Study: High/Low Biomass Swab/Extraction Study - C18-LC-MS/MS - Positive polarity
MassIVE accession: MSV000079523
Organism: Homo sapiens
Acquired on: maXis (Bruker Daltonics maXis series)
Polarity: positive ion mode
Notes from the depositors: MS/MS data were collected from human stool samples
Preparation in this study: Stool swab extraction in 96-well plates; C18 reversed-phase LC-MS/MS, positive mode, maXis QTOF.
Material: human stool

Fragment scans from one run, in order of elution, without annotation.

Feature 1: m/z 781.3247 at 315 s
109.1146	15
195.1183	15
225.1266	15
237.1620	16
262.1602	18
291.1826	15
322.1885	17
326.1045	16
334.0947	16
339.1880	18
355.0399	14
361.1801	22
365.1621	15
365.6980	16
381.0915	14
381.2506	14
480.2252	14
601.2768	16
721.3021	32
724.3376	15
737.8414	15
781.3295	100

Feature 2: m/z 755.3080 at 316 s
173.1013	23
313.1772	29
337.0557	20
344.2811	18
347.1497	18
357.2386	18
376.0973	19
382.1752	18
417.1967	20
446.1284	19
515.2233	24
515.2548	27
521.1996	19
575.2378	22
575.2639	23
579.2656	20
635.2502	22
635.2954	18
695.2823	42
699.3068	26
753.4130	31
755.3000	100

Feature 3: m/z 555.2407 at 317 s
105.0697	9
127.0823	8
167.0445	8
173.1295	31
227.1253	8
337.1648	8
347.1567	8
374.6562	8
399.2372	8
404.6942	8
431.1671	9
435.1967	9
436.1965	11
439.6884	9
475.1102	8
480.1811	8
495.2236	41
496.2220	12
499.2886	8
528.1987	8
553.2873	13
555.2399	100

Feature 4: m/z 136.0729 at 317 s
78.0299	38
91.0147	43
111.0818	34
134.0355	30
136.0731	100

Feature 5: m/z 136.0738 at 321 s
76.9308	18
108.9941	34
109.1041	20
116.9857	15
118.0655	23
126.9703	21
136.0743	100

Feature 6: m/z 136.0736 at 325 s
83.5239	18
94.0633	26
124.0502	8
136.0738	100

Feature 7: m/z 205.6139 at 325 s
87.0398	51
124.0923	51
127.1160	57
130.0883	96
147.0909	41
149.1015	68
154.9058	57
163.0727	62
166.0183	47
167.0420	61
177.0948	89
178.0353	48
181.1152	77
183.0710	48
185.0941	54
186.1041	87
194.0892	100
195.0487	61
195.0876	56
195.1179	68
200.0760	91
203.1389	44

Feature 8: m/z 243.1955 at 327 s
83.0830	79
97.0682	56
99.0804	53
100.0843	55
101.0613	58
120.0877	55
125.1000	63
133.0936	75
141.0914	100
151.0770	64
154.1619	57
159.0483	64
183.1115	81
183.1760	73
197.1888	76
201.0560	69
208.0107	64
215.1274	58
225.1087	73
225.1893	57
228.1295	65
237.0763	58

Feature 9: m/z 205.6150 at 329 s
81.0711	47
99.0805	65
105.0329	100
106.0406	52
107.0848	60
117.0010	65
144.1020	57
149.0920	46
160.9926	92
163.0932	60
164.0773	57
169.0319	46
169.0836	64
171.0957	43
176.0620	45
179.0019	53
182.1041	64
185.0998	61
186.0830	51
187.0498	63
191.1150	62
195.0445	51

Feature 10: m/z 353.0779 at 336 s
75.0453	31
95.0823	27
101.0273	35
131.0896	29
149.0596	25
149.0918	27
175.1134	29
179.1113	30
210.1062	31
215.0135	24
231.0506	28
235.1302	29
254.0155	26
261.2230	41
263.1009	30
266.1929	25
299.1891	26
303.1190	28
325.1500	27
337.2358	45
350.7930	30
353.0782	100

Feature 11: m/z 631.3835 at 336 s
105.0341	4
149.0604	100
149.0837	4
150.0637	14
161.1292	2
245.2261	3
263.2342	4
281.2488	9
282.2485	2
299.2592	9
300.2783	2
315.1218	11
316.1260	4
317.2706	3
318.2144	2
318.2705	4
321.1079	5
334.0966	6
337.1013	5

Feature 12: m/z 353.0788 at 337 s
96.0893	26
105.0352	31
125.0955	34
141.1222	27
146.1040	27
153.1294	23
195.0989	26
239.0365	23
245.0682	24
262.2246	23
267.0924	24
268.1234	26
293.0755	27
300.2323	26
317.2896	23
333.2470	36
333.7096	23
334.1892	24
335.1349	31
337.1141	25
351.2090	30
353.0807	100

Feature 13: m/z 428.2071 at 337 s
97.0623	7
105.0372	8
114.0413	9
114.0915	100
115.0948	11
125.0951	7
136.1177	7
143.0917	7
149.0596	30
173.1406	8
219.1116	7
219.2058	7
229.1177	8
230.1420	8
263.0914	7
265.1594	7
269.0782	7
273.0947	7
273.1473	7
307.2488	7
365.3028	8
426.1642	8

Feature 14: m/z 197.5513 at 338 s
93.0673	19
95.0533	21
105.0351	88
106.0381	18
116.9859	17
117.0031	18
129.0558	15
140.1085	8
160.9894	58
162.9891	13
165.0643	15
173.0256	18
178.0780	12
179.0039	100
179.1062	22
189.0455	20
195.0521	25

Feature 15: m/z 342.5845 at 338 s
93.0701	7
105.0335	89
149.0585	78
150.0634	10
163.0755	100
163.1021	11
164.0809	11
176.9993	7
188.1253	8
212.9888	9
215.0605	8
220.9869	17
221.1309	8
235.0055	7
239.0029	15
265.0132	14
266.0116	10
267.0116	7
283.0269	36
284.0287	8
287.0201	7
325.2364	12

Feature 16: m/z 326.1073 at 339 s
93.0711	19
105.0331	70
115.0713	16
125.0934	39
127.0758	17
149.0597	100
153.1270	18
165.0884	16
169.0862	16
193.1195	24
199.0438	18
201.0420	23
227.1029	17
238.9967	17
272.1593	17
291.1966	27
292.1908	20
292.1971	17
305.1755	20
315.2038	17
324.1295	17
326.1071	98

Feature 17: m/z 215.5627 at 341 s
97.0624	68
105.0319	100
106.0382	49
133.9231	80
151.1530	58
156.1508	88
160.9902	29
165.1309	52
167.0886	38
173.1574	33
179.0196	73
185.1000	57
193.0993	62
194.1097	61
198.0875	62
199.0597	44
200.0708	45
202.8419	56
204.1239	49

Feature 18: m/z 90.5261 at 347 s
79.0176	40
88.0053	36
88.0237	100
90.5260	87

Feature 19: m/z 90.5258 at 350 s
78.9989	32
79.0173	86
84.9491	47
88.0228	100

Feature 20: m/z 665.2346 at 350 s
197.0475	5
311.1939	4
315.1223	4
337.1036	49
337.2346	4
338.1093	12
338.2004	3
339.1073	6
340.2056	3
349.1882	4
351.1213	100
352.1218	23
353.1248	5
353.2102	4
367.1772	3
373.3146	3
408.2098	4
413.7194	4
506.3150	3
539.1671	4
663.2998	3
663.3448	5

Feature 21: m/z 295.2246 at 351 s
91.0527	32
93.0690	26
95.0497	23
95.0823	22
97.1033	24
121.1105	31
125.0926	23
152.1143	24
163.1521	21
165.0947	23
171.1214	24
191.1449	23
199.0984	23
201.1996	21
221.1497	21
233.2212	25
234.0764	23
249.1853	25
251.0750	35
277.2224	30
279.2500	24
295.2221	100

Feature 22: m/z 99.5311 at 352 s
78.0087	71
88.0255	100

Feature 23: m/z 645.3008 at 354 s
149.0551	11
233.1007	10
238.1883	9
284.1198	13
291.0768	9
317.1189	11
318.1855	8
331.1853	55
331.2602	9
332.1914	30
333.2000	46
335.2195	10
336.1917	11
336.7958	12
337.1042	100
337.1529	9
337.2306	10
339.1071	9
351.1261	10
367.2310	9
434.6663	10
615.7737	10

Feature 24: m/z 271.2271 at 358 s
97.1014	52
105.0718	56
124.0968	70
125.1355	59
137.1331	52
151.1429	60
155.1014	59
157.1409	52
174.0941	47
193.2177	51
197.2094	50
203.7856	56
224.2503	55
225.1921	57
235.1424	64
235.2112	100
245.0027	48
249.1341	59
250.1267	54
253.2196	71
261.0989	50
262.1054	62

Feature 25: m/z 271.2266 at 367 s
97.0642	14
105.0325	18
107.0897	15
111.1203	36
113.0941	15
114.1049	17
121.1029	14
123.1191	30
135.1162	15
139.1124	16
142.1276	16
152.0609	23
153.1243	16
161.1311	19
165.1459	16
165.1663	16
184.0758	25
209.0930	15
225.2233	14
235.2094	17
249.2595	19
271.2278	100

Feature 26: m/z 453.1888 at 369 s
114.0916	10
121.0657	4
149.0683	4
160.9924	4
161.1312	5
163.0730	9
220.9931	4
246.0120	4
246.2241	4
248.1434	4
273.1406	4
276.1950	4
282.1679	4
314.0996	4
330.1704	5
333.1721	4
362.1230	7
369.1692	4
389.2305	4
401.2781	4
434.4060	4
453.1898	100

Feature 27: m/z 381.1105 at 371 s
105.0412	10
109.8782	6
121.0657	13
140.1131	5
149.1283	9
153.1293	7
165.1664	7
237.1069	7
245.2175	8
258.2316	8
271.1923	6
272.1492	6
285.2321	6
319.2617	6
321.1472	7
350.1120	6
365.2723	7
379.1223	7
379.1494	13
379.1920	6
379.2888	8
381.1105	100

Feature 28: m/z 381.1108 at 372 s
81.0747	19
89.0417	14
105.0719	14
116.0845	15
127.1117	21
142.0805	15
151.0943	16
165.0925	12
167.8707	14
173.1350	14
189.1604	12
195.1296	14
200.1579	16
271.1634	14
293.2017	12
299.1896	13
309.2842	11
339.2130	12
363.2881	14
365.2613	11
366.2309	12
381.1133	100

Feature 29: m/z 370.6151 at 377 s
88.0817	5
95.0887	6
105.0337	86
106.0342	6
135.1127	5
161.0328	6
163.0758	100
164.0787	21
191.0127	9
204.0269	5
253.0119	17
279.2333	7
281.2636	5
299.0015	9
309.0918	9
337.2199	5
339.0308	5
341.0365	5
354.1712	5
357.0415	7
368.1549	6
368.2192	6

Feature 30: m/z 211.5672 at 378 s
105.0330	100
105.0514	18
133.0982	15
135.1289	11
149.0614	27
151.0794	31
160.9890	77
161.1362	16
161.9854	23
163.0753	9
163.1007	39
165.0259	11
165.0898	27
177.1610	38
179.0007	55
187.9861	42
193.0188	34
194.0477	32
195.1182	24
197.0150	52
197.0894	14
209.0657	99
